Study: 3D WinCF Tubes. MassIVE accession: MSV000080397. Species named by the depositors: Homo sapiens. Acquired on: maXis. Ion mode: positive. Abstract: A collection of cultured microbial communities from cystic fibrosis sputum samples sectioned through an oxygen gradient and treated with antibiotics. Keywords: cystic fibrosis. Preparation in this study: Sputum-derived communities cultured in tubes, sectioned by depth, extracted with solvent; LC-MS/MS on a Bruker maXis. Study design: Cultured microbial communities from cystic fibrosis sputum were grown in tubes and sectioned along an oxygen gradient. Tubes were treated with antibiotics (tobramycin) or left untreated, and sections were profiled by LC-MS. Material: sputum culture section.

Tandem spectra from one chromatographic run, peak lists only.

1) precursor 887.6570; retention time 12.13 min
75.950 (6%)
184.876 (8%)
217.076 (6%)
233.216 (7%)
262.944 (6%)
290.071 (7%)
307.079 (15%)
308.083 (14%)
309.068 (6%)
309.092 (6%)
310.092 (6%)
323.949 (9%)
325.082 (10%)
325.686 (6%)
326.090 (7%)
326.142 (6%)
327.100 (6%)
397.239 (6%)
463.224 (8%)
476.972 (7%)
548.823 (7%)
615.502 (6%)
632.504 (6%)
715.432 (7%)
719.377 (6%)
728.995 (6%)
775.552 (8%)
822.632 (6%)
839.529 (5%)
840.411 (5%)
858.131 (6%)
880.134 (7%)
883.690 (6%)
884.577 (6%)
885.748 (9%)
887.658 (100%)

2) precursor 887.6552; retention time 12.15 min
217.199 (6%)
220.070 (8%)
226.950 (6%)
259.173 (6%)
263.094 (10%)
283.025 (7%)
284.009 (7%)
289.070 (5%)
293.875 (7%)
307.078 (11%)
317.243 (5%)
326.103 (6%)
341.063 (5%)
369.103 (6%)
381.144 (6%)
382.158 (5%)
511.741 (5%)
552.400 (7%)
554.215 (6%)
601.507 (5%)
666.478 (5%)
672.414 (5%)
681.485 (5%)
746.488 (5%)
761.483 (5%)
788.843 (5%)
822.646 (9%)
823.640 (6%)
827.145 (5%)
836.898 (5%)
837.560 (5%)
839.534 (5%)
877.972 (6%)
878.455 (7%)
884.706 (6%)
887.653 (100%)

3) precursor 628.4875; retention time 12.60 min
116.063 (10%)
132.991 (11%)
134.103 (8%)
144.079 (12%)
147.008 (10%)
162.048 (11%)
176.064 (10%)
177.107 (8%)
207.891 (12%)
216.011 (14%)
226.947 (8%)
227.034 (9%)
233.022 (8%)
255.220 (7%)
307.323 (8%)
311.126 (11%)
313.270 (18%)
337.278 (8%)
352.233 (8%)
371.172 (8%)
371.229 (10%)
385.298 (8%)
426.105 (8%)
456.038 (8%)
493.934 (9%)
542.512 (8%)
560.075 (8%)
560.390 (8%)
560.496 (100%)
561.505 (39%)
562.512 (10%)
585.522 (8%)
589.535 (10%)
614.616 (10%)
625.569 (9%)
626.580 (18%)

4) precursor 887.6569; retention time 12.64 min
151.146 (5%)
155.059 (5%)
158.957 (5%)
160.034 (5%)
209.110 (5%)
216.935 (5%)
218.073 (6%)
218.916 (4%)
219.069 (5%)
226.944 (8%)
232.897 (6%)
235.093 (4%)
245.084 (6%)
263.086 (5%)
289.056 (4%)
307.082 (6%)
308.086 (4%)
309.085 (4%)
309.204 (5%)
325.089 (15%)
326.093 (7%)
327.095 (5%)
381.163 (5%)
382.154 (4%)
437.218 (5%)
475.115 (4%)
514.134 (5%)
585.618 (6%)
775.545 (6%)
808.787 (4%)
810.999 (5%)
845.702 (5%)
857.950 (4%)
874.483 (4%)
883.683 (4%)
887.658 (100%)

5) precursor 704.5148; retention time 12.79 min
82.983 (9%)
89.998 (11%)
121.098 (12%)
123.117 (9%)
124.999 (11%)
154.120 (8%)
184.070 (100%)
185.074 (18%)
186.072 (10%)
204.988 (9%)
226.941 (10%)
301.958 (8%)
305.958 (12%)
322.993 (10%)
336.219 (9%)
338.278 (9%)
349.139 (8%)
427.348 (8%)
432.075 (7%)
448.382 (10%)
527.436 (9%)
563.500 (11%)
569.304 (8%)
591.385 (27%)
591.476 (9%)
592.373 (15%)
598.590 (9%)
617.505 (9%)
634.541 (9%)
639.325 (8%)
639.498 (34%)
640.494 (9%)
644.487 (9%)
702.553 (14%)
702.595 (7%)
704.519 (33%)

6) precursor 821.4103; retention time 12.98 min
90.969 (11%)
136.085 (11%)
153.110 (9%)
154.110 (9%)
154.133 (10%)
155.079 (7%)
155.112 (8%)
156.110 (15%)
156.131 (9%)
157.090 (9%)
157.134 (11%)
158.092 (9%)
158.124 (17%)
158.154 (8%)
158.959 (16%)
159.091 (25%)
161.078 (8%)
162.101 (32%)
163.096 (9%)
184.066 (7%)
187.080 (7%)
198.969 (10%)
520.222 (7%)
534.956 (9%)
537.229 (8%)
573.483 (8%)
661.491 (7%)
663.467 (9%)
682.556 (7%)
685.434 (100%)
686.441 (40%)
706.385 (9%)
754.576 (7%)
764.635 (10%)
783.594 (7%)
818.656 (12%)

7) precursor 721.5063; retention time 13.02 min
146.976 (4%)
155.010 (5%)
162.957 (4%)
184.069 (4%)
264.238 (4%)
266.249 (4%)
313.265 (4%)
328.238 (4%)
334.076 (4%)
340.846 (4%)
372.329 (3%)
439.186 (4%)
441.702 (4%)
449.886 (4%)
480.834 (4%)
495.262 (13%)
520.506 (7%)
542.482 (6%)
543.689 (4%)
551.331 (15%)
551.394 (4%)
577.510 (7%)
577.989 (5%)
605.549 (6%)
607.393 (17%)
608.397 (7%)
663.449 (21%)
664.452 (6%)
666.476 (14%)
667.258 (4%)
673.419 (4%)
685.432 (100%)
685.675 (4%)
686.431 (7%)
703.463 (5%)
721.513 (4%)

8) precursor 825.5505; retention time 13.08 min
92.865 (10%)
107.054 (27%)
117.089 (14%)
117.869 (19%)
124.081 (48%)
148.080 (11%)
149.073 (12%)
150.092 (16%)
158.147 (23%)
161.090 (15%)
162.058 (12%)
162.100 (13%)
163.116 (31%)
164.101 (13%)
164.119 (11%)
165.110 (100%)
166.094 (99%)
167.100 (11%)
184.074 (10%)
252.282 (13%)
264.261 (14%)
287.093 (12%)
292.035 (13%)
303.083 (14%)
305.981 (18%)
420.885 (13%)
648.620 (11%)
683.615 (13%)
685.426 (15%)
685.592 (13%)
697.488 (15%)
723.552 (11%)
736.021 (12%)
756.553 (13%)
757.543 (12%)
760.480 (19%)

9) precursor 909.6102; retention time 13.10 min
116.070 (13%)
124.082 (46%)
145.993 (11%)
164.025 (12%)
190.092 (12%)
201.010 (11%)
245.166 (12%)
246.088 (13%)
247.117 (15%)
247.165 (100%)
248.168 (22%)
249.154 (17%)
252.867 (14%)
276.205 (14%)
299.061 (15%)
305.975 (13%)
311.144 (13%)
313.002 (16%)
317.927 (12%)
325.097 (12%)
326.099 (14%)
342.085 (12%)
354.962 (13%)
381.142 (12%)
414.091 (13%)
451.943 (14%)
469.082 (15%)
471.937 (11%)
482.083 (11%)
506.888 (13%)
627.551 (12%)
665.459 (14%)
671.612 (19%)
722.490 (13%)
726.543 (13%)
793.514 (23%)

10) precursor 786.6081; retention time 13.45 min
140.850 (9%)
160.848 (10%)
184.071 (100%)
185.077 (15%)
185.101 (11%)
186.993 (9%)
214.920 (9%)
230.900 (12%)
232.925 (8%)
261.110 (9%)
271.052 (12%)
279.172 (9%)
302.142 (10%)
337.264 (8%)
345.938 (9%)
353.981 (9%)
379.018 (9%)
408.824 (9%)
414.078 (8%)
437.019 (9%)
444.205 (8%)
450.790 (9%)
471.194 (11%)
475.211 (8%)
492.839 (8%)
493.705 (11%)
517.261 (10%)
581.690 (8%)
589.917 (8%)
595.745 (10%)
632.575 (9%)
640.886 (14%)
648.588 (8%)
667.645 (10%)
755.548 (8%)
786.607 (9%)
